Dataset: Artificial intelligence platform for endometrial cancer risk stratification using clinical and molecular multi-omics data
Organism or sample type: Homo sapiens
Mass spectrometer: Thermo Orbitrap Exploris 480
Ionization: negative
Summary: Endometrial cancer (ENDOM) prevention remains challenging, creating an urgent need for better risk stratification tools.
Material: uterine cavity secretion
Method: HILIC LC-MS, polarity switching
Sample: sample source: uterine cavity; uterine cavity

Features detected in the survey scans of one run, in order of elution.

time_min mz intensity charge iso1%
5.32 94.981 4.0e5 - -
5.32 771.063 3.8e5 - -
5.32 130.051 3.7e5 - -
5.33 278.981 4.9e6 1 14
5.33 126.905 1.8e6 - -
5.33 240.018 1.4e6 - -
5.33 150.023 1.1e6 - -
5.33 136.007 5.0e5 - -
5.34 111.020 5.3e6 1 5
5.34 818.990 2.1e6 1 26
5.34 177.040 2.0e6 - -
5.34 436.970 1.7e6 1 22
5.34 375.087 1.1e6 1 20
5.34 119.976 9.6e5 - -
5.34 199.072 8.9e5 - -
5.34 78.959 8.2e5 - -
5.34 296.100 7.7e5 - -
5.34 163.040 7.7e5 - -
5.34 193.035 7.1e5 - -
5.34 224.068 4.6e5 - -
5.34 243.018 4.5e5 - -
5.34 278.034 4.0e5 - -
5.35 287.052 4.8e6 1 15
5.35 103.004 4.0e6 - -
5.35 71.014 3.2e6 - -
5.35 87.009 3.0e6 - -
5.35 458.081 2.0e6 1 24
5.35 464.108 1.4e6 - -
5.35 296.135 1.4e6 - -
5.35 259.013 1.2e6 - -
5.35 313.071 8.8e5 - -
5.35 377.135 5.8e5 - -
5.35 209.104 5.6e5 - -
5.35 146.082 5.1e5 - -
5.35 190.072 4.6e5 - -
5.35 198.075 4.5e5 - -
5.35 239.077 4.0e5 - -
5.35 188.056 3.8e5 - -
5.35 355.162 3.7e5 - -
5.35 148.040 3.7e5 - -
